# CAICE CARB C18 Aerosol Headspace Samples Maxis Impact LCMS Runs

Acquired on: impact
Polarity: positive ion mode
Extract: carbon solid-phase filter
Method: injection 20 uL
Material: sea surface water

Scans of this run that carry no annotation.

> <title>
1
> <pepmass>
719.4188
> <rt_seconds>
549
peak 104.994 / 4 | peak 160.076 / 4 | peak 161.074 / 5 | peak 228.985 / 10 | peak 240.966 / 4 | peak 249.946 / 4 | peak 254.986 / 6 | peak 257.162 / 5 |
peak 266.896 / 4 | peak 268.999 / 5 | peak 308.132 / 8 | peak 308.891 / 4 | peak 309.131 / 5 | peak 309.894 / 4 | peak 316.885 / 4 | peak 321.946 / 5 |
peak 324.391 / 4 | peak 343.138 / 4 | peak 344.890 / 5 | peak 370.200 / 4 | peak 378.977 / 5 | peak 396.906 / 4 | peak 397.283 / 6 | peak 402.947 / 4 |
peak 420.257 / 4 | peak 441.240 / 6 | peak 441.296 / 4 | peak 453.895 / 4 | peak 474.193 / 4 | peak 474.991 / 5 | peak 496.805 / 4 | peak 611.170 / 5 |
peak 635.095 / 4 | peak 646.845 / 4 | peak 715.910 / 4 | peak 719.424 / 100
END

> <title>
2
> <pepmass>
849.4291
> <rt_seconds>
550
peak 104.992 / 23 | peak 165.096 / 11 | peak 186.995 / 22 | peak 195.023 / 11 | peak 211.994 / 9 | peak 228.990 / 22 | peak 254.983 / 10 | peak 268.995 / 10 |
peak 269.016 / 11 | peak 291.979 / 11 | peak 295.004 / 12 | peak 307.916 / 11 | peak 309.244 / 13 | peak 348.898 / 11 | peak 385.072 / 10 | peak 409.290 / 10 |
peak 433.006 / 11 | peak 437.186 / 11 | peak 440.150 / 9 | peak 457.994 / 13 | peak 487.181 / 12 | peak 494.892 / 10 | peak 497.199 / 12 | peak 512.880 / 10 |
peak 521.180 / 11 | peak 535.170 / 10 | peak 616.081 / 10 | peak 649.878 / 10 | peak 678.177 / 10 | peak 685.441 / 100 | peak 686.458 / 24 | peak 687.444 / 11 |
peak 728.597 / 13 | peak 729.579 / 10 | peak 732.913 / 10 | peak 786.988 / 10
END

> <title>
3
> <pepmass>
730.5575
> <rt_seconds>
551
peak 104.991 / 7 | peak 133.089 / 6 | peak 134.097 / 7 | peak 177.123 / 10 | peak 186.998 / 7 | peak 221.153 / 7 | peak 228.995 / 13 | peak 254.986 / 7 |
peak 269.005 / 10 | peak 279.999 / 6 | peak 294.006 / 6 | peak 301.205 / 7 | peak 319.035 / 6 | peak 326.943 / 6 | peak 335.994 / 6 | peak 348.894 / 6 |
peak 350.922 / 5 | peak 364.274 / 6 | peak 418.978 / 6 | peak 429.014 / 6 | peak 503.525 / 6 | peak 569.938 / 6 | peak 600.940 / 7 | peak 629.880 / 7 |
peak 670.643 / 8 | peak 685.432 / 15 | peak 685.692 / 6 | peak 685.749 / 6 | peak 686.442 / 100 | peak 687.444 / 43 | peak 687.885 / 6 | peak 688.450 / 6 |
peak 705.461 / 6 | peak 713.565 / 7 | peak 714.534 / 6 | peak 727.493 / 8
END

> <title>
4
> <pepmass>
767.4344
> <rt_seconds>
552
peak 129.984 / 11 | peak 156.138 / 25 | peak 184.894 / 10 | peak 186.999 / 14 | peak 200.864 / 14 | peak 266.906 / 11 | peak 268.998 / 14 | peak 292.959 / 9 |
peak 300.064 / 11 | peak 302.224 / 11 | peak 320.991 / 11 | peak 322.075 / 10 | peak 334.879 / 10 | peak 355.968 / 9 | peak 371.162 / 19 | peak 378.146 / 9 |
peak 424.881 / 13 | peak 442.985 / 9 | peak 447.206 / 9 | peak 453.181 / 10 | peak 481.183 / 9 | peak 494.269 / 9 | peak 511.108 / 9 | peak 521.177 / 11 |
peak 535.184 / 11 | peak 559.928 / 9 | peak 567.008 / 9 | peak 576.952 / 10 | peak 613.424 / 10 | peak 655.462 / 11 | peak 685.434 / 100 | peak 686.443 / 63 |
peak 688.444 / 14 | peak 725.376 / 9 | peak 734.778 / 9 | peak 764.965 / 13
END

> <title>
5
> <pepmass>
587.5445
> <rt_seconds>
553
peak 135.003 / 8 | peak 175.044 / 9 | peak 177.117 / 5 | peak 184.888 / 6 | peak 186.884 / 6 | peak 186.994 / 6 | peak 188.975 / 6 | peak 203.063 / 6 |
peak 214.983 / 7 | peak 220.979 / 6 | peak 246.953 / 6 | peak 249.149 / 7 | peak 293.998 / 5 | peak 296.112 / 5 | peak 296.972 / 5 | peak 306.871 / 6 |
peak 340.906 / 5 | peak 343.220 / 5 | peak 343.931 / 6 | peak 344.976 / 6 | peak 346.791 / 5 | peak 373.920 / 5 | peak 381.129 / 5 | peak 416.978 / 5 |
peak 432.228 / 6 | peak 448.948 / 5 | peak 449.353 / 5 | peak 481.950 / 5 | peak 541.186 / 6 | peak 547.751 / 5 | peak 550.337 / 5 | peak 558.026 / 5 |
peak 566.591 / 6 | peak 581.187 / 6 | peak 584.629 / 6 | peak 587.553 / 100
END

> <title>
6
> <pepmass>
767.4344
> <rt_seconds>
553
peak 61.053 / 9 | peak 102.127 / 25 | peak 104.994 / 15 | peak 129.993 / 9 | peak 187.015 / 8 | peak 228.983 / 15 | peak 254.996 / 9 | peak 255.018 / 8 |
peak 261.074 / 11 | peak 266.945 / 15 | peak 269.005 / 10 | peak 270.005 / 9 | peak 284.955 / 8 | peak 285.012 / 9 | peak 291.990 / 10 | peak 294.008 / 10 |
peak 310.911 / 8 | peak 343.235 / 13 | peak 346.790 / 12 | peak 372.855 / 9 | peak 435.683 / 8 | peak 440.937 / 8 | peak 453.171 / 17 | peak 453.828 / 8 |
peak 456.335 / 8 | peak 475.975 / 8 | peak 532.955 / 11 | peak 541.921 / 9 | peak 679.312 / 8 | peak 685.437 / 100 | peak 686.382 / 9 | peak 686.447 / 21 |
peak 686.863 / 10 | peak 687.462 / 19 | peak 694.954 / 8 | peak 726.404 / 8
END

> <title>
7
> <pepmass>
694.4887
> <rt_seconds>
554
peak 129.870 / 8 | peak 172.992 / 10 | peak 187.000 / 16 | peak 226.871 / 7 | peak 228.984 / 12 | peak 230.950 / 7 | peak 244.956 / 8 | peak 259.021 / 7 |
peak 265.825 / 8 | peak 270.004 / 9 | peak 295.001 / 7 | peak 302.857 / 8 | peak 309.273 / 8 | peak 348.872 / 7 | peak 371.179 / 9 | peak 439.203 / 18 |
peak 447.058 / 8 | peak 450.993 / 8 | peak 453.169 / 9 | peak 495.266 / 95 | peak 496.274 / 39 | peak 497.272 / 13 | peak 511.066 / 10 | peak 521.045 / 7 |
peak 526.333 / 10 | peak 551.329 / 100 | peak 552.331 / 38 | peak 553.335 / 8 | peak 607.258 / 8 | peak 607.387 / 87 | peak 607.479 / 11 | peak 608.401 / 57 |
peak 609.404 / 10 | peak 663.455 / 61 | peak 664.463 / 25 | peak 691.505 / 7
END

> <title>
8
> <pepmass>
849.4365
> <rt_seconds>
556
peak 79.942 / 19 | peak 104.992 / 16 | peak 113.028 / 17 | peak 184.116 / 21 | peak 185.156 / 17 | peak 187.001 / 15 | peak 187.096 / 17 | peak 190.157 / 16 |
peak 233.173 / 13 | peak 240.943 / 16 | peak 244.960 / 18 | peak 261.112 / 13 | peak 280.988 / 16 | peak 294.005 / 16 | peak 304.967 / 15 | peak 329.244 / 14 |
peak 352.969 / 16 | peak 355.071 / 15 | peak 371.171 / 14 | peak 389.230 / 18 | peak 411.255 / 14 | peak 433.029 / 14 | peak 458.000 / 14 | peak 468.232 / 16 |
peak 527.012 / 14 | peak 533.009 / 21 | peak 536.951 / 14 | peak 539.996 / 17 | peak 634.462 / 14 | peak 685.436 / 100 | peak 686.434 / 67 | peak 686.509 / 15 |
peak 687.435 / 21 | peak 688.488 / 14 | peak 750.572 / 15 | peak 846.447 / 15
END

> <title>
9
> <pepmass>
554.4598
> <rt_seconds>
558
peak 147.063 / 5 | peak 149.045 / 8 | peak 207.033 / 25 | peak 208.031 / 5 | peak 223.066 / 100 | peak 224.066 / 20 | peak 225.046 / 42 | peak 226.043 / 12 |
peak 227.035 / 10 | peak 228.987 / 6 | peak 267.000 / 34 | peak 267.999 / 10 | peak 268.996 / 8 | peak 281.054 / 42 | peak 282.053 / 15 | peak 283.053 / 8 |
peak 285.013 / 53 | peak 286.012 / 24 | peak 286.046 / 5 | peak 287.011 / 7 | peak 297.083 / 12 | peak 298.085 / 5 | peak 299.062 / 53 | peak 300.064 / 11 |
peak 301.065 / 5 | peak 302.070 / 5 | peak 341.011 / 8 | peak 342.024 / 6 | peak 355.071 / 99 | peak 356.071 / 35 | peak 357.066 / 13 | peak 358.066 / 6 |
peak 359.026 / 5 | peak 371.103 / 30 | peak 372.102 / 5 | peak 373.095 / 7
END

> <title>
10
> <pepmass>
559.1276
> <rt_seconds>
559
peak 118.094 / 7 | peak 197.806 / 7 | peak 207.038 / 11 | peak 208.038 / 10 | peak 209.030 / 13 | peak 223.064 / 20 | peak 224.066 / 16 | peak 225.059 / 45 |
peak 226.046 / 9 | peak 227.050 / 18 | peak 228.984 / 18 | peak 266.890 / 10 | peak 267.003 / 9 | peak 268.000 / 10 | peak 268.997 / 21 | peak 269.977 / 9 |
peak 270.002 / 11 | peak 281.056 / 20 | peak 282.050 / 12 | peak 283.048 / 19 | peak 285.013 / 7 | peak 287.013 / 19 | peak 299.067 / 13 | peak 300.067 / 15 |
peak 301.060 / 24 | peak 355.070 / 15 | peak 356.072 / 20 | peak 357.065 / 40 | peak 358.064 / 35 | peak 359.059 / 10 | peak 371.103 / 8 | peak 371.163 / 15 |
peak 373.103 / 7 | peak 374.100 / 9 | peak 375.098 / 8 | peak 559.129 / 100
END

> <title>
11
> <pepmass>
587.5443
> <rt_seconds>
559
peak 104.997 / 11 | peak 107.963 / 7 | peak 129.981 / 6 | peak 133.087 / 9 | peak 134.091 / 7 | peak 184.891 / 8 | peak 185.893 / 7 | peak 188.958 / 6 |
peak 207.040 / 8 | peak 225.067 / 6 | peak 262.331 / 5 | peak 266.895 / 5 | peak 278.947 / 7 | peak 284.853 / 9 | peak 285.286 / 10 | peak 287.943 / 6 |
peak 308.303 / 6 | peak 313.147 / 5 | peak 337.321 / 6 | peak 346.879 / 6 | peak 348.899 / 8 | peak 356.147 / 7 | peak 371.161 / 7 | peak 374.092 / 5 |
peak 390.219 / 6 | peak 401.311 / 6 | peak 413.160 / 8 | peak 421.153 / 6 | peak 434.682 / 6 | peak 439.388 / 6 | peak 476.009 / 6 | peak 485.895 / 6 |
peak 498.063 / 8 | peak 526.893 / 7 | peak 544.408 / 7 | peak 587.547 / 100
END

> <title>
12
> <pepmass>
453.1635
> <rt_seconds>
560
peak 55.930 / 6 | peak 107.050 / 8 | peak 126.059 / 9 | peak 143.080 / 12 | peak 173.023 / 10 | peak 177.051 / 7 | peak 184.896 / 8 | peak 185.191 / 6 |
peak 186.992 / 10 | peak 193.075 / 9 | peak 219.824 / 5 | peak 228.995 / 10 | peak 233.160 / 8 | peak 245.103 / 8 | peak 254.979 / 10 | peak 261.128 / 6 |
peak 266.876 / 8 | peak 283.272 / 8 | peak 284.271 / 28 | peak 301.212 / 23 | peak 302.209 / 13 | peak 326.105 / 8 | peak 333.301 / 8 | peak 368.352 / 9 |
peak 369.372 / 9 | peak 370.148 / 8 | peak 371.164 / 100 | peak 372.170 / 38 | peak 373.166 / 7 | peak 373.296 / 7 | peak 374.144 / 9 | peak 374.186 / 10 |
peak 389.190 / 9 | peak 410.275 / 8 | peak 414.184 / 5 | peak 436.371 / 10
END

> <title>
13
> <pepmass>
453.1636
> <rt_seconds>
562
peak 103.053 / 10 | peak 123.074 / 8 | peak 126.059 / 7 | peak 149.020 / 11 | peak 184.887 / 12 | peak 228.989 / 6 | peak 255.160 / 7 | peak 283.251 / 7 |
peak 291.163 / 6 | peak 300.273 / 5 | peak 301.011 / 8 | peak 301.207 / 8 | peak 315.078 / 5 | peak 341.261 / 6 | peak 350.201 / 8 | peak 355.228 / 9 |
peak 368.348 / 5 | peak 371.105 / 6 | peak 371.162 / 100 | peak 371.224 / 8 | peak 371.419 / 4 | peak 372.164 / 26 | peak 372.977 / 9 | peak 373.170 / 13 |
peak 373.380 / 5 | peak 375.319 / 6 | peak 389.172 / 7 | peak 390.132 / 6 | peak 404.752 / 4 | peak 409.144 / 6 | peak 413.771 / 7 | peak 419.322 / 9 |
peak 451.444 / 10
END

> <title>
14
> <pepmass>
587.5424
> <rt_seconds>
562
peak 173.080 / 7 | peak 177.027 / 6 | peak 181.020 / 4 | peak 192.183 / 5 | peak 199.112 / 5 | peak 199.133 / 6 | peak 228.977 / 7 | peak 230.949 / 7 |
peak 232.948 / 6 | peak 235.059 / 5 | peak 270.909 / 6 | peak 283.268 / 5 | peak 284.286 / 6 | peak 309.127 / 4 | peak 323.359 / 4 | peak 364.857 / 5 |
peak 371.163 / 13 | peak 373.155 / 5 | peak 379.956 / 5 | peak 393.967 / 5 | peak 425.313 / 6 | peak 431.280 / 7 | peak 461.859 / 5 | peak 473.326 / 5 |
peak 475.999 / 5 | peak 480.849 / 6 | peak 484.444 / 4 | peak 487.266 / 5 | peak 514.131 / 5 | peak 529.932 / 5 | peak 541.072 / 5 | peak 548.889 / 7 |
peak 549.896 / 4 | peak 584.574 / 4 | peak 585.514 / 5 | peak 587.550 / 100
END

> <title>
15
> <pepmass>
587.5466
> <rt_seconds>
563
peak 128.949 / 8 | peak 177.117 / 8 | peak 199.179 / 7 | peak 228.986 / 5 | peak 256.196 / 9 | peak 258.915 / 6 | peak 265.176 / 6 | peak 282.295 / 6 |
peak 296.889 / 6 | peak 297.005 / 6 | peak 309.869 / 4 | peak 316.138 / 7 | peak 342.884 / 5 | peak 343.160 / 5 | peak 346.805 / 9 | peak 359.050 / 4 |
peak 369.147 / 10 | peak 371.159 / 14 | peak 373.181 / 5 | peak 421.055 / 7 | peak 426.278 / 7 | peak 427.255 / 5 | peak 427.843 / 5 | peak 433.774 / 6 |
peak 465.460 / 6 | peak 469.989 / 7 | peak 476.147 / 9 | peak 502.341 / 5 | peak 538.061 / 6 | peak 545.007 / 6 | peak 552.665 / 7 | peak 563.932 / 7 |
peak 585.348 / 7 | peak 585.531 / 6 | peak 585.608 / 5 | peak 587.547 / 100
END

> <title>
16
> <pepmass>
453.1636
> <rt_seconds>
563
peak 125.099 / 10 | peak 129.988 / 8 | peak 158.963 / 12 | peak 184.893 / 8 | peak 286.046 / 12 | peak 286.147 / 6 | peak 287.204 / 6 | peak 306.006 / 11 |
peak 308.886 / 11 | peak 311.292 / 8 | peak 322.256 / 6 | peak 329.316 / 12 | peak 341.710 / 9 | peak 366.736 / 11 | peak 368.265 / 6 | peak 370.872 / 16 |
peak 371.161 / 100 | peak 371.299 / 9 | peak 372.160 / 21 | peak 373.171 / 10 | peak 383.317 / 8 | peak 390.195 / 16 | peak 395.285 / 4
END

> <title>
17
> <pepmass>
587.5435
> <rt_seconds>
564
peak 86.061 / 8 | peak 104.992 / 7 | peak 175.101 / 6 | peak 184.977 / 6 | peak 186.998 / 7 | peak 192.981 / 8 | peak 204.951 / 7 | peak 221.147 / 7 |
peak 224.894 / 8 | peak 226.876 / 7 | peak 227.004 / 9 | peak 229.073 / 7 | peak 262.921 / 8 | peak 266.890 / 7 | peak 284.840 / 7 | peak 298.986 / 9 |
peak 300.311 / 6 | peak 307.884 / 7 | peak 313.911 / 8 | peak 326.888 / 6 | peak 340.153 / 8 | peak 344.148 / 9 | peak 351.964 / 8 | peak 356.057 / 7 |
peak 357.845 / 7 | peak 372.171 / 8 | peak 381.730 / 7 | peak 422.141 / 8 | peak 453.246 / 9 | peak 459.213 / 7 | peak 490.931 / 9 | peak 500.676 / 8 |
peak 502.921 / 8 | peak 508.000 / 8 | peak 584.507 / 8 | peak 587.544 / 100
END

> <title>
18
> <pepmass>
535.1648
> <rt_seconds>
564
peak 109.993 / 5 | peak 184.890 / 10 | peak 184.985 / 7 | peak 186.989 / 8 | peak 218.940 / 5 | peak 222.966 / 7 | peak 228.983 / 8 | peak 240.964 / 9 |
peak 254.255 / 6 | peak 264.856 / 6 | peak 266.894 / 7 | peak 269.001 / 7 | peak 274.917 / 5 | peak 281.283 / 14 | peak 281.864 / 9 | peak 282.279 / 23 |
peak 283.286 / 20 | peak 294.000 / 7 | peak 296.889 / 9 | peak 299.308 / 7 | peak 301.216 / 7 | peak 307.190 / 6 | peak 322.134 / 8 | peak 348.889 / 8 |
peak 369.303 / 6 | peak 371.161 / 100 | peak 372.157 / 9 | peak 388.155 / 6 | peak 389.171 / 6 | peak 390.180 / 7 | peak 390.895 / 9 | peak 394.370 / 8 |
peak 453.174 / 6 | peak 455.887 / 6 | peak 456.350 / 7 | peak 532.421 / 6
END

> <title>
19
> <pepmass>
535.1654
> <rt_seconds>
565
peak 129.985 / 14 | peak 155.098 / 14 | peak 184.977 / 12 | peak 186.894 / 14 | peak 186.995 / 16 | peak 209.082 / 14 | peak 218.902 / 13 | peak 227.193 / 14 |
peak 228.998 / 16 | peak 238.194 / 12 | peak 240.146 / 16 | peak 243.158 / 18 | peak 244.073 / 16 | peak 266.262 / 13 | peak 266.894 / 14 | peak 277.263 / 11 |
peak 279.984 / 14 | peak 280.737 / 18 | peak 281.300 / 14 | peak 282.280 / 52 | peak 283.255 / 11 | peak 291.877 / 12 | peak 299.303 / 15 | peak 318.259 / 17 |
peak 371.168 / 100 | peak 372.158 / 37 | peak 390.179 / 12 | peak 403.237 / 19 | peak 434.922 / 13 | peak 453.250 / 15 | peak 454.182 / 13 | peak 487.412 / 13 |
peak 492.333 / 13 | peak 519.402 / 13 | peak 532.347 / 13 | peak 533.364 / 14
END

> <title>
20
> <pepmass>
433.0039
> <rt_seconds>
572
peak 46.940 / 15 | peak 78.068 / 6 | peak 104.992 / 44 | peak 105.022 / 5 | peak 129.997 / 12 | peak 184.021 / 10 | peak 184.894 / 13 | peak 185.885 / 8 |
peak 186.949 / 10 | peak 186.995 / 100 | peak 188.000 / 10 | peak 188.994 / 11 | peak 194.112 / 5 | peak 216.959 / 9 | peak 226.909 / 11 | peak 263.896 / 10 |
peak 266.887 / 7 | peak 269.009 / 14 | peak 278.855 / 6 | peak 280.954 / 13 | peak 311.299 / 10 | peak 322.303 / 9 | peak 372.187 / 7 | peak 373.150 / 11 |
peak 387.169 / 12 | peak 391.257 / 14 | peak 430.307 / 8 | peak 431.359 / 8
END

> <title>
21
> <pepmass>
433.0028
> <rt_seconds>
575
peak 88.865 / 8 | peak 104.898 / 13 | peak 104.991 / 100 | peak 129.985 / 7 | peak 182.896 / 8 | peak 184.891 / 40 | peak 185.059 / 6 | peak 186.995 / 58 |
peak 188.002 / 18 | peak 188.095 / 7 | peak 225.894 / 7 | peak 226.110 / 11 | peak 231.942 / 8 | peak 241.975 / 5 | peak 255.939 / 8 | peak 266.889 / 9 |
peak 266.931 / 7 | peak 268.997 / 13 | peak 269.860 / 6 | peak 269.922 / 5 | peak 291.039 / 9 | peak 314.077 / 5 | peak 324.158 / 8 | peak 329.240 / 6 |
peak 348.875 / 6 | peak 354.083 / 7 | peak 367.190 / 6 | peak 372.198 / 8 | peak 414.411 / 7 | peak 430.328 / 11 | peak 431.273 / 7 | peak 431.318 / 8
END

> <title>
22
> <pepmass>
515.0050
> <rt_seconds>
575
peak 66.043 / 10 | peak 104.992 / 39 | peak 129.997 / 11 | peak 137.127 / 9 | peak 156.038 / 9 | peak 171.103 / 12 | peak 175.130 / 8 | peak 177.114 / 18 |
peak 182.900 / 8 | peak 184.894 / 11 | peak 185.898 / 10 | peak 186.998 / 100 | peak 188.005 / 10 | peak 188.024 / 8 | peak 211.994 / 10 | peak 226.987 / 8 |
peak 240.921 / 9 | peak 242.845 / 8 | peak 242.879 / 8 | peak 254.976 / 10 | peak 262.860 / 10 | peak 266.894 / 36 | peak 268.999 / 99 | peak 291.885 / 10 |
peak 307.902 / 8 | peak 346.791 / 10 | peak 347.817 / 9 | peak 348.898 / 10 | peak 368.994 / 10 | peak 372.171 / 11 | peak 387.224 / 10 | peak 389.913 / 8 |
peak 411.320 / 12 | peak 473.332 / 11 | peak 496.277 / 9 | peak 513.310 / 11
END

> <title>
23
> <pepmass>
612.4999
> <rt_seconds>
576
peak 133.088 / 30 | peak 147.065 / 17 | peak 149.040 / 20 | peak 167.060 / 29 | peak 168.058 / 16 | peak 177.117 / 25 | peak 221.088 / 36 | peak 221.136 / 16 |
peak 266.894 / 19 | peak 266.996 / 33 | peak 268.996 / 22 | peak 281.056 / 20 | peak 281.299 / 21 | peak 282.278 / 46 | peak 283.282 / 17 | peak 285.012 / 30 |
peak 286.014 / 21 | peak 299.065 / 52 | peak 299.305 / 39 | peak 301.063 / 15 | peak 309.328 / 24 | peak 310.314 / 68 | peak 311.312 / 15 | peak 327.341 / 26 |
peak 355.071 / 100 | peak 356.073 / 66 | peak 357.072 / 21 | peak 358.062 / 16 | peak 400.979 / 17 | peak 401.983 / 21 | peak 415.032 / 24 | peak 418.995 / 20 |
peak 419.988 / 19 | peak 565.569 / 14 | peak 566.565 / 47 | peak 595.477 / 23
END

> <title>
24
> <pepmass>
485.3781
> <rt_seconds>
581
peak 129.985 / 7 | peak 172.970 / 5 | peak 173.114 / 3 | peak 176.060 / 6 | peak 176.207 / 4 | peak 177.127 / 5 | peak 182.900 / 5 | peak 184.891 / 11 |
peak 212.985 / 6 | peak 213.240 / 5 | peak 221.084 / 6 | peak 223.070 / 5 | peak 224.885 / 5 | peak 227.067 / 4 | peak 228.207 / 5 | peak 236.999 / 7 |
peak 242.851 / 3 | peak 255.001 / 6 | peak 262.866 / 6 | peak 266.888 / 4 | peak 269.001 / 5 | peak 271.154 / 6 | peak 271.240 / 5 | peak 271.774 / 4 |
peak 302.870 / 7 | peak 319.947 / 4 | peak 323.159 / 7 | peak 324.157 / 3 | peak 327.341 / 6 | peak 346.794 / 4 | peak 403.289 / 4 | peak 422.758 / 4 |
peak 424.293 / 4 | peak 464.997 / 8 | peak 483.430 / 4 | peak 485.383 / 100
END

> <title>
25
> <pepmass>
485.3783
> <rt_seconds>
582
peak 132.979 / 3 | peak 133.078 / 5 | peak 145.948 / 4 | peak 153.897 / 5 | peak 184.882 / 7 | peak 187.001 / 6 | peak 199.145 / 4 | peak 200.869 / 5 |
peak 227.200 / 5 | peak 228.048 / 5 | peak 228.217 / 3 | peak 236.100 / 5 | peak 252.992 / 5 | peak 254.982 / 4 | peak 264.895 / 4 | peak 278.878 / 4 |
peak 316.747 / 5 | peak 321.282 / 5 | peak 322.970 / 5 | peak 329.854 / 3 | peak 331.206 / 4 | peak 345.167 / 4 | peak 346.797 / 9 | peak 360.302 / 5 |
peak 385.168 / 4 | peak 385.313 / 3 | peak 423.352 / 3 | peak 446.868 / 4 | peak 482.989 / 2 | peak 483.290 / 5 | peak 485.381 / 100
END

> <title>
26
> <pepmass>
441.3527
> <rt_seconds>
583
peak 111.118 / 9 | peak 121.101 / 9 | peak 137.122 / 7 | peak 163.140 / 7 | peak 170.983 / 12 | peak 184.885 / 13 | peak 184.903 / 8 | peak 185.015 / 7 |
peak 185.898 / 13 | peak 212.999 / 10 | peak 226.971 / 9 | peak 229.085 / 10 | peak 251.974 / 7 | peak 293.867 / 7 | peak 294.007 / 13 | peak 294.887 / 8 |
peak 302.821 / 8 | peak 305.172 / 10 | peak 325.803 / 10 | peak 342.821 / 10 | peak 357.142 / 5 | peak 358.158 / 19 | peak 371.178 / 5 | peak 384.193 / 9 |
peak 385.180 / 8 | peak 386.195 / 10 | peak 402.283 / 9 | peak 437.168 / 5 | peak 438.250 / 6 | peak 438.746 / 6 | peak 439.291 / 6 | peak 441.355 / 100
END

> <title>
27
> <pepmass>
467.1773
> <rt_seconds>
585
peak 78.058 / 11 | peak 123.085 / 11 | peak 129.981 / 12 | peak 133.087 / 11 | peak 134.089 / 14 | peak 151.964 / 10 | peak 163.938 / 9 | peak 165.804 / 8 |
peak 171.134 / 9 | peak 184.894 / 19 | peak 185.891 / 10 | peak 186.991 / 12 | peak 201.111 / 13 | peak 218.091 / 8 | peak 224.972 / 12 | peak 244.854 / 14 |
peak 255.802 / 15 | peak 263.227 / 15 | peak 283.201 / 12 | peak 285.189 / 15 | peak 314.856 / 10 | peak 357.146 / 9 | peak 383.005 / 11 | peak 385.183 / 100 |
peak 385.262 / 13 | peak 385.305 / 10 | peak 385.721 / 10 | peak 386.191 / 23 | peak 386.257 / 13 | peak 387.178 / 10 | peak 388.187 / 10 | peak 391.811 / 8 |
peak 403.213 / 11 | peak 422.370 / 10 | peak 423.384 / 14 | peak 426.121 / 8
END

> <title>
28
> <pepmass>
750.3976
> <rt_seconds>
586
peak 120.985 / 6 | peak 122.057 / 8 | peak 162.911 / 8 | peak 184.897 / 5 | peak 186.990 / 6 | peak 197.144 / 6 | peak 209.134 / 7 | peak 214.974 / 6 |
peak 253.979 / 7 | peak 255.223 / 6 | peak 262.950 / 5 | peak 302.707 / 7 | peak 307.183 / 7 | peak 312.953 / 7 | peak 346.949 / 5 | peak 349.201 / 5 |
peak 349.904 / 6 | peak 351.047 / 5 | peak 367.913 / 5 | peak 448.875 / 5 | peak 467.165 / 6 | peak 502.582 / 5 | peak 537.293 / 5 | peak 628.355 / 5 |
peak 653.318 / 6 | peak 694.375 / 6 | peak 708.463 / 5 | peak 709.374 / 100 | peak 709.511 / 6 | peak 709.622 / 6 | peak 710.377 / 42 | peak 711.379 / 29 |
peak 712.371 / 30 | peak 713.386 / 7 | peak 714.388 / 7 | peak 743.506 / 6
END

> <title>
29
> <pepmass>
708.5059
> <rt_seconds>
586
peak 161.142 / 2 | peak 256.238 / 2 | peak 314.260 / 3 | peak 363.173 / 3 | peak 383.147 / 7 | peak 384.134 / 2 | peak 385.184 / 3 | peak 386.177 / 3 |
peak 439.202 / 30 | peak 440.208 / 5 | peak 441.226 / 2 | peak 495.191 / 2 | peak 495.266 / 100 | peak 495.767 / 2 | peak 496.269 / 29 | peak 497.274 / 6 |
peak 551.327 / 99 | peak 552.332 / 42 | peak 552.396 / 4 | peak 553.331 / 13 | peak 554.323 / 3 | peak 554.352 / 3 | peak 607.291 / 2 | peak 607.388 / 87 |
peak 608.392 / 43 | peak 609.401 / 7 | peak 610.397 / 5 | peak 663.451 / 73 | peak 664.453 / 39 | peak 665.465 / 13 | peak 666.472 / 5 | peak 708.506 / 9
END

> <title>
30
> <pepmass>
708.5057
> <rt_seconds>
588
peak 186.957 / 2 | peak 346.810 / 2 | peak 383.142 / 3 | peak 439.205 / 21 | peak 440.201 / 4 | peak 495.267 / 81 | peak 496.271 / 24 | peak 497.268 / 4 |
peak 498.275 / 2 | peak 551.327 / 79 | peak 552.332 / 44 | peak 552.434 / 2 | peak 553.333 / 14 | peak 554.334 / 2 | peak 607.203 / 2 | peak 607.388 / 100 |
peak 608.394 / 28 | peak 609.394 / 11 | peak 610.393 / 2 | peak 663.455 / 68 | peak 664.291 / 2 | peak 664.457 / 34 | peak 665.453 / 14
END

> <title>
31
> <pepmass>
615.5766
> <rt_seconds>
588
peak 101.917 / 9 | peak 107.969 / 10 | peak 128.949 / 8 | peak 133.082 / 8 | peak 164.142 / 8 | peak 169.057 / 8 | peak 172.978 / 9 | peak 186.999 / 8 |
peak 205.136 / 12 | peak 219.123 / 9 | peak 221.087 / 9 | peak 224.096 / 12 | peak 227.201 / 11 | peak 228.204 / 8 | peak 253.999 / 9 | peak 266.895 / 12 |
peak 269.958 / 9 | peak 281.300 / 9 | peak 284.824 / 9 | peak 310.319 / 8 | peak 311.303 / 9 | peak 312.300 / 8 | peak 355.079 / 9 | peak 356.066 / 16 |
peak 357.072 / 16 | peak 358.060 / 8 | peak 359.035 / 8 | peak 376.688 / 9 | peak 385.174 / 8 | peak 405.248 / 10 | peak 409.816 / 8 | peak 428.802 / 9 |
peak 451.816 / 9 | peak 453.170 / 8 | peak 542.661 / 9 | peak 615.582 / 100
END

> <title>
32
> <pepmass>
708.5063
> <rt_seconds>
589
peak 184.896 / 3 | peak 363.174 / 3 | peak 366.828 / 2 | peak 383.140 / 8 | peak 384.149 / 2 | peak 396.015 / 3 | peak 439.204 / 22 | peak 440.206 / 6 |
peak 468.188 / 2 | peak 494.692 / 2 | peak 495.170 / 2 | peak 495.267 / 100 | peak 495.353 / 4 | peak 496.269 / 30 | peak 497.288 / 7 | peak 520.464 / 2 |
peak 551.243 / 3 | peak 551.328 / 77 | peak 552.330 / 38 | peak 553.236 / 3 | peak 553.331 / 10 | peak 554.347 / 3 | peak 556.633 / 3 | peak 565.114 / 2 |
peak 593.644 / 2 | peak 607.392 / 87 | peak 607.614 / 2 | peak 608.397 / 45 | peak 609.402 / 12 | peak 610.404 / 4 | peak 622.896 / 2 | peak 663.454 / 83 |
peak 663.680 / 3 | peak 664.456 / 38 | peak 665.461 / 11 | peak 705.504 / 2
END

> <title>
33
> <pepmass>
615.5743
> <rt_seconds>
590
peak 134.087 / 7 | peak 149.042 / 7 | peak 177.122 / 8 | peak 184.983 / 8 | peak 186.998 / 14 | peak 198.195 / 8 | peak 222.091 / 8 | peak 223.091 / 7 |
peak 227.195 / 7 | peak 244.093 / 7 | peak 247.178 / 8 | peak 265.173 / 9 | peak 268.996 / 8 | peak 279.287 / 7 | peak 281.284 / 9 | peak 282.068 / 7 |
peak 283.276 / 8 | peak 285.808 / 7 | peak 347.006 / 9 | peak 347.797 / 8 | peak 348.214 / 8 | peak 356.063 / 10 | peak 359.066 / 7 | peak 366.847 / 7 |
peak 369.174 / 7 | peak 371.170 / 8 | peak 387.181 / 8 | peak 390.884 / 8 | peak 392.241 / 7 | peak 397.199 / 7 | peak 398.290 / 7 | peak 447.293 / 8 |
peak 524.382 / 7 | peak 528.954 / 7 | peak 532.262 / 7 | peak 615.582 / 100
END

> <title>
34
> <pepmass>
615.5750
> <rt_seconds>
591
peak 54.994 / 7 | peak 124.074 / 8 | peak 131.069 / 7 | peak 133.083 / 16 | peak 146.095 / 8 | peak 166.087 / 8 | peak 167.057 / 7 | peak 175.099 / 7 |
peak 177.093 / 9 | peak 184.886 / 14 | peak 187.000 / 7 | peak 188.102 / 9 | peak 190.119 / 7 | peak 200.126 / 10 | peak 221.147 / 7 | peak 225.262 / 9 |
peak 240.086 / 8 | peak 267.279 / 7 | peak 269.001 / 7 | peak 284.845 / 7 | peak 321.982 / 7 | peak 340.301 / 10 | peak 342.344 / 7 | peak 346.873 / 7 |
peak 346.965 / 7 | peak 347.036 / 8 | peak 355.085 / 7 | peak 356.061 / 11 | peak 371.165 / 13 | peak 386.239 / 9 | peak 475.325 / 7 | peak 478.987 / 8 |
peak 486.286 / 8 | peak 515.351 / 8 | peak 613.554 / 9 | peak 615.583 / 100
END

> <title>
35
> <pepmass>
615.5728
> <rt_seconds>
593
peak 133.088 / 19 | peak 134.091 / 11 | peak 143.109 / 10 | peak 155.104 / 12 | peak 161.125 / 10 | peak 174.126 / 8 | peak 175.104 / 11 | peak 177.115 / 33 |
peak 185.888 / 8 | peak 191.044 / 10 | peak 221.144 / 9 | peak 222.080 / 9 | peak 223.163 / 9 | peak 227.208 / 15 | peak 232.130 / 8 | peak 267.182 / 9 |
peak 283.272 / 14 | peak 307.163 / 10 | peak 307.310 / 10 | peak 312.332 / 8 | peak 327.191 / 8 | peak 343.928 / 8 | peak 357.072 / 11 | peak 358.072 / 12 |
peak 369.316 / 10 | peak 372.157 / 9 | peak 374.270 / 9 | peak 385.168 / 8 | peak 415.246 / 9 | peak 452.875 / 8 | peak 488.372 / 10 | peak 493.288 / 10 |
peak 503.306 / 8 | peak 532.359 / 9 | peak 613.336 / 8 | peak 615.581 / 100
END

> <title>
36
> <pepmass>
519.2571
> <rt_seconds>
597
peak 97.102 / 3 | peak 109.954 / 3 | peak 177.117 / 5 | peak 184.889 / 6 | peak 186.994 / 5 | peak 188.000 / 3 | peak 191.119 / 3 | peak 251.048 / 6 |
peak 251.136 / 7 | peak 252.064 / 5 | peak 252.158 / 3 | peak 266.922 / 4 | peak 268.998 / 3 | peak 275.188 / 4 | peak 291.881 / 3 | peak 296.068 / 3 |
peak 307.112 / 14 | peak 310.318 / 5 | peak 349.176 / 4 | peak 357.148 / 5 | peak 357.193 / 4 | peak 363.178 / 27 | peak 364.031 / 4 | peak 364.200 / 3 |
peak 365.158 / 3 | peak 366.840 / 4 | peak 371.163 / 3 | peak 419.230 / 4 | peak 433.664 / 5 | peak 446.407 / 3 | peak 457.350 / 4 | peak 475.297 / 5 |
peak 476.053 / 3 | peak 484.206 / 3 | peak 517.367 / 7 | peak 519.261 / 100
END

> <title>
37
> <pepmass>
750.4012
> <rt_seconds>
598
peak 104.992 / 3 | peak 184.900 / 4 | peak 249.142 / 3 | peak 251.193 / 3 | peak 255.157 / 3 | peak 269.002 / 3 | peak 277.002 / 3 | peak 304.978 / 3 |
peak 331.145 / 4 | peak 351.126 / 3 | peak 359.285 / 4 | peak 380.272 / 3 | peak 392.108 / 4 | peak 443.332 / 3 | peak 485.344 / 4 | peak 519.247 / 5 |
peak 519.280 / 4 | peak 520.266 / 5 | peak 605.427 / 3 | peak 670.249 / 4 | peak 685.435 / 3 | peak 685.686 / 3 | peak 693.379 / 6 | peak 694.320 / 4 |
peak 695.001 / 3 | peak 705.858 / 3 | peak 708.195 / 3 | peak 709.382 / 100 | peak 709.502 / 5 | peak 709.557 / 3 | peak 710.380 / 47 | peak 711.382 / 58 |
peak 711.534 / 4 | peak 712.380 / 18 | peak 713.398 / 9 | peak 750.400 / 3
END

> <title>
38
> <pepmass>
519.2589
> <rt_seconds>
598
peak 104.998 / 2 | peak 149.023 / 2 | peak 159.079 / 2 | peak 172.982 / 2 | peak 177.117 / 2 | peak 184.887 / 4 | peak 186.887 / 2 | peak 186.997 / 4 |
peak 224.931 / 2 | peak 240.194 / 2 | peak 251.047 / 6 | peak 268.999 / 2 | peak 269.762 / 2 | peak 288.257 / 2 | peak 297.760 / 3 | peak 307.114 / 8 |
peak 308.117 / 4 | peak 309.940 / 2 | peak 337.687 / 2 | peak 357.156 / 2 | peak 360.968 / 2 | peak 363.171 / 15 | peak 364.174 / 12 | peak 365.183 / 3 |
peak 371.158 / 3 | peak 419.051 / 2 | peak 419.241 / 6 | peak 420.228 / 3 | peak 437.145 / 2 | peak 441.220 / 2 | peak 472.161 / 2 | peak 475.296 / 3 |
peak 500.495 / 2 | peak 504.235 / 2 | peak 517.371 / 3 | peak 519.263 / 100
END

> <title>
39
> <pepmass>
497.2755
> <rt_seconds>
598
peak 109.101 / 13 | peak 132.087 / 9 | peak 140.900 / 11 | peak 170.158 / 10 | peak 172.979 / 12 | peak 184.891 / 12 | peak 195.148 / 9 | peak 224.922 / 9 |
peak 249.145 / 10 | peak 266.896 / 10 | peak 269.952 / 9 | peak 271.942 / 9 | peak 272.214 / 11 | peak 283.222 / 14 | peak 286.737 / 11 | peak 308.119 / 10 |
peak 333.211 / 10 | peak 349.113 / 10 | peak 357.880 / 14 | peak 363.287 / 15 | peak 365.172 / 20 | peak 366.187 / 9 | peak 383.205 / 13 | peak 412.483 / 10 |
peak 413.319 / 10 | peak 421.244 / 13 | peak 438.672 / 12 | peak 441.207 / 55 | peak 442.221 / 36 | peak 443.224 / 13 | peak 457.334 / 11 | peak 458.325 / 15 |
peak 494.353 / 13 | peak 494.579 / 12 | peak 495.286 / 10 | peak 497.277 / 100
END

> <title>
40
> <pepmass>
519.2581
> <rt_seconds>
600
peak 104.996 / 1 | peak 129.992 / 1 | peak 184.891 / 2 | peak 187.013 / 1 | peak 222.836 / 2 | peak 241.017 / 1 | peak 251.053 / 4 | peak 251.146 / 1 |
peak 252.052 / 1 | peak 270.003 / 1 | peak 281.341 / 3 | peak 305.148 / 1 | peak 307.109 / 11 | peak 307.923 / 1 | peak 308.110 / 2 | peak 313.339 / 1 |
peak 319.151 / 1 | peak 357.138 / 2 | peak 363.169 / 11 | peak 364.181 / 3 | peak 364.235 / 1 | peak 365.180 / 1 | peak 373.871 / 1 | peak 401.805 / 1 |
peak 404.192 / 1 | peak 417.257 / 1 | peak 419.237 / 5 | peak 436.271 / 1 | peak 453.433 / 1 | peak 471.413 / 1 | peak 475.289 / 2 | peak 476.322 / 2 |
peak 504.263 / 1 | peak 507.082 / 1 | peak 517.379 / 1 | peak 519.260 / 100
END
